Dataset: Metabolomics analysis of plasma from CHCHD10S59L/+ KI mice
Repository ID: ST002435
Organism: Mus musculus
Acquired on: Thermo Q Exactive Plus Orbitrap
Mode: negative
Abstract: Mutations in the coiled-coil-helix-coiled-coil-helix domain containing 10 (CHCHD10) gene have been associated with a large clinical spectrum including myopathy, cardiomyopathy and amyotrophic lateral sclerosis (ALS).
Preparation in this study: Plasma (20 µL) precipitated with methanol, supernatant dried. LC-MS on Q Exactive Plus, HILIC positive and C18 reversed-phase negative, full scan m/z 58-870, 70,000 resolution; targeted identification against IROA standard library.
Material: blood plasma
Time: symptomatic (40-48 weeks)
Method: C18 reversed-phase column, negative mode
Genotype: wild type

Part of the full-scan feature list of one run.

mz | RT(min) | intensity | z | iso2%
452.923 | 0.77 | 5.2e7 | 1 | 3
520.910 | 0.77 | 3.8e7 | 1 | 3
588.898 | 0.77 | 2.8e7 | 1 | 5
536.885 | 0.77 | 2.2e7 | 1 | 8
604.872 | 0.77 | 1.8e7 | 1 | 9
672.860 | 0.77 | 1.1e7 | 1 | 12
740.848 | 0.77 | 8.3e6 | 1 | 11
834.842 | 0.77 | 2.4e6 | 1 | -
758.867 | 0.77 | 2.0e6 | - | -
868.835 | 0.77 | 1.9e6 | - | -
664.873 | 0.77 | 1.7e6 | 1 | -
572.925 | 0.77 | 1.4e6 | - | -
748.834 | 0.77 | 1.3e6 | 1 | -
248.960 | 0.77 | 9.0e7 | 1 | 2
316.948 | 0.77 | 8.6e7 | 1 | 2
384.936 | 0.77 | 5.6e7 | 1 | 3
180.972 | 0.77 | 3.7e7 | 1 | 1
468.897 | 0.77 | 2.0e7 | 1 | 8
400.910 | 0.77 | 1.6e7 | 1 | 6
552.859 | 0.77 | 4.6e6 | 1 | 17
484.871 | 0.77 | 4.3e6 | 1 | 16
688.834 | 0.77 | 3.4e6 | 1 | 20
756.822 | 0.77 | 2.7e6 | - | -
698.867 | 0.77 | 2.3e6 | 1 | -
824.809 | 0.77 | 2.1e6 | 1 | 19
416.884 | 0.77 | 2.1e6 | - | -
368.962 | 0.77 | 1.5e6 | - | -
504.937 | 0.77 | 1.3e6 | 1 | -
112.984 | 0.78 | 1.7e8 | 1 | 1
332.922 | 0.78 | 1.4e7 | - | -
264.935 | 0.78 | 7.0e6 | - | -
620.846 | 0.78 | 4.5e6 | 1 | 17
128.958 | 0.78 | 2.4e6 | - | -
300.974 | 0.78 | 2.1e6 | - | -
232.987 | 0.78 | 1.8e6 | - | -
436.949 | 0.78 | 1.4e6 | - | -
115.920 | 0.79 | 1.9e6 | - | -
349.025 | 0.79 | 4.0e6 | 1 | -
417.012 | 0.79 | 3.4e6 | 1 | -
485.000 | 0.79 | 2.6e6 | 1 | -
552.987 | 0.79 | 2.2e6 | - | -
599.920 | 0.79 | 1.9e6 | 1 | -
172.022 | 0.79 | 1.8e6 | 1 | -
620.975 | 0.79 | 1.8e6 | 1 | -
667.908 | 0.79 | 1.7e6 | 1 | -
688.963 | 0.79 | 1.5e6 | 1 | -
213.049 | 0.80 | 1.2e7 | 1 | 2
395.957 | 0.80 | 4.1e6 | 1 | -
281.037 | 0.80 | 3.2e6 | 1 | -
463.945 | 0.80 | 2.9e6 | 1 | -
531.933 | 0.80 | 2.4e6 | 1 | -
104.034 | 0.80 | 1.4e6 | - | -
145.061 | 0.80 | 1.5e7 | 1 | -
191.994 | 0.80 | 9.5e6 | 1 | 5
327.970 | 0.80 | 4.5e6 | 1 | 6
259.982 | 0.80 | 2.4e6 | 1 | -
322.014 | 0.80 | 1.3e6 | 1 | -
186.038 | 0.81 | 4.5e6 | 1 | -
59.012 | 0.81 | 1.4e6 | - | -
131.081 | 0.82 | 1.7e6 | - | -
174.088 | 0.82 | 1.5e6 | 1 | -
146.045 | 0.83 | 2.1e6 | 1 | -
334.025 | 0.83 | 2.0e6 | - | -
402.012 | 0.83 | 1.5e6 | 1 | -
198.049 | 0.83 | 6.7e6 | 1 | -
130.061 | 0.83 | 3.8e6 | - | -
310.126 | 0.83 | 3.5e6 | 1 | 7
88.039 | 0.83 | 2.4e6 | 1 | -
293.050 | 0.83 | 2.1e6 | - | -
72.992 | 0.83 | 1.8e6 | - | -
266.037 | 0.83 | 1.6e6 | - | -
179.055 | 0.84 | 1.7e8 | 1 | 1
225.061 | 0.84 | 8.0e7 | 1 | 2
89.023 | 0.84 | 5.3e7 | 1 | 1
124.006 | 0.84 | 5.0e7 | 1 | 5
119.034 | 0.84 | 2.9e7 | 1 | 1
161.045 | 0.84 | 2.6e7 | 1 | 1
113.023 | 0.84 | 2.0e7 | 1 | 1
71.012 | 0.84 | 1.9e7 | 1 | -
101.023 | 0.84 | 1.7e7 | 1 | 1
143.034 | 0.84 | 1.2e7 | 1 | 1
181.071 | 0.84 | 7.1e6 | 1 | -
118.050 | 0.84 | 6.6e6 | - | -
131.034 | 0.84 | 4.9e6 | 1 | 3
149.045 | 0.84 | 4.6e6 | 1 | -
302.101 | 0.84 | 4.6e6 | 1 | -
87.007 | 0.84 | 4.0e6 | 1 | 3
298.115 | 0.84 | 4.0e6 | 1 | -
59.012 | 0.84 | 3.6e6 | 1 | -
325.126 | 0.84 | 3.2e6 | 1 | -
85.028 | 0.84 | 2.2e6 | - | -
304.071 | 0.84 | 1.7e6 | 1 | -
207.051 | 0.84 | 1.4e6 | 1 | -
267.084 | 0.84 | 1.5e6 | 1 | -
370.089 | 0.84 | 1.4e6 | - | -
195.051 | 0.85 | 1.2e7 | 1 | -
264.041 | 0.85 | 6.6e6 | - | -
165.040 | 0.85 | 4.4e6 | 1 | -
367.105 | 0.85 | 2.6e6 | 1 | -
193.035 | 0.85 | 2.2e6 | 1 | -
164.956 | 0.85 | 2.1e6 | - | -
135.029 | 0.85 | 1.7e7 | 1 | -
102.956 | 0.85 | 7.2e6 | - | -
104.953 | 0.85 | 2.5e6 | - | -
132.029 | 0.85 | 2.4e6 | 1 | -
215.032 | 0.86 | 2.6e8 | 1 | 33
116.927 | 0.86 | 1.7e7 | - | -
157.036 | 0.86 | 9.0e6 | 1 | -
303.921 | 0.86 | 4.6e6 | - | -
277.033 | 0.86 | 4.3e6 | 1 | -
339.898 | 0.86 | 3.2e6 | - | -
341.895 | 0.86 | 3.1e6 | - | -
257.055 | 0.86 | 3.0e6 | 1 | 27
242.080 | 0.86 | 2.2e6 | 1 | -
217.047 | 0.86 | 2.0e6 | - | -
117.928 | 0.86 | 1.8e6 | - | -
193.013 | 0.86 | 1.5e6 | - | -
245.043 | 0.86 | 1.5e6 | - | -
183.962 | 0.86 | 1.3e6 | - | -
243.966 | 0.86 | 1.3e6 | - | -
160.841 | 0.86 | 1.4e7 | 1 | 100
164.835 | 0.86 | 4.2e6 | 1 | 7
268.801 | 0.86 | 3.6e6 | - | -
181.965 | 0.86 | 3.4e6 | - | -
292.073 | 0.86 | 2.6e6 | 1 | 35
305.918 | 0.86 | 2.6e6 | - | -
270.798 | 0.86 | 2.2e6 | - | -
266.804 | 0.86 | 2.2e6 | - | -
210.842 | 0.86 | 1.9e6 | - | -
208.845 | 0.86 | 1.3e6 | - | -
284.775 | 0.86 | 1.3e6 | - | -
154.927 | 0.87 | 8.0e6 | - | -
152.883 | 0.87 | 4.3e6 | - | -
150.886 | 0.87 | 4.1e6 | - | -
156.924 | 0.87 | 2.6e6 | - | -
212.887 | 0.87 | 2.0e6 | - | -
78.958 | 0.87 | 1.7e6 | - | -
154.880 | 0.87 | 1.5e6 | - | -
259.023 | 0.87 | 1.3e6 | - | -
92.927 | 0.87 | 3.3e7 | - | -
94.924 | 0.87 | 2.5e7 | - | -
96.968 | 0.87 | 1.3e7 | - | -
96.921 | 0.87 | 3.7e6 | - | -
108.901 | 0.87 | 2.9e6 | - | -
110.898 | 0.87 | 1.9e6 | - | -
132.945 | 0.88 | 1.7e6 | - | -
278.982 | 0.89 | 2.9e6 | 1 | -
193.815 | 0.90 | 6.2e6 | - | -
152.883 | 0.90 | 1.4e6 | - | -
197.807 | 0.91 | 1.5e8 | 1 | 51
195.811 | 0.91 | 1.2e8 | - | -
201.802 | 0.91 | 1.7e7 | 1 | 9
196.811 | 0.91 | 2.6e6 | - | -
105.018 | 0.91 | 2.2e6 | - | -
199.037 | 0.92 | 3.8e6 | 1 | 34
173.092 | 0.92 | 2.0e6 | 1 | -
215.067 | 0.94 | 1.1e7 | 1 | -
207.836 | 0.94 | 5.5e6 | - | -
237.049 | 0.94 | 1.6e6 | - | -
377.086 | 0.94 | 1.3e6 | 1 | 26
205.839 | 0.94 | 5.6e6 | - | -
171.006 | 0.94 | 1.8e6 | - | -
154.927 | 0.94 | 1.5e6 | - | -
134.894 | 0.97 | 8.1e7 | - | -
136.891 | 0.97 | 2.7e7 | - | -
135.894 | 0.97 | 8.9e6 | - | -
132.899 | 0.97 | 3.8e6 | - | -
153.868 | 0.97 | 3.5e6 | - | -
137.891 | 0.97 | 2.8e6 | 1 | -
155.865 | 0.97 | 2.6e6 | - | -
172.842 | 0.98 | 3.8e6 | - | -
174.839 | 0.98 | 3.5e6 | - | -
78.917 | 0.98 | 2.0e6 | - | -
241.758 | 0.98 | 1.6e7 | - | -
243.755 | 0.98 | 1.1e7 | - | -
239.760 | 0.98 | 8.2e6 | - | -
245.752 | 0.98 | 3.0e6 | - | -
209.808 | 0.98 | 2.4e6 | - | -
207.811 | 0.98 | 1.8e6 | - | -
285.708 | 0.98 | 1.5e6 | - | -
80.915 | 0.99 | 2.0e6 | - | -
133.013 | 1.06 | 4.0e6 | 1 | -
162.842 | 1.08 | 2.0e6 | - | -
209.833 | 1.09 | 1.9e6 | - | -
164.838 | 1.09 | 1.5e6 | - | -
297.734 | 1.11 | 2.1e6 | - | -
215.868 | 1.12 | 2.6e6 | - | -
217.865 | 1.12 | 1.6e6 | - | -
184.072 | 1.12 | 1.6e6 | 1 | -
229.048 | 1.14 | 3.0e6 | - | -
124.990 | 1.14 | 1.3e6 | - | -
401.954 | 1.16 | 1.9e6 | 1 | 33
61.987 | 1.16 | 6.3e6 | - | -
152.995 | 1.16 | 1.7e6 | - | -
295.736 | 1.17 | 1.6e6 | 1 | -
243.062 | 1.18 | 2.1e6 | - | -
111.019 | 1.19 | 1.9e6 | - | -
321.966 | 1.19 | 1.3e6 | - | -
117.927 | 1.21 | 2.4e6 | - | -
146.982 | 1.21 | 1.6e6 | - | -
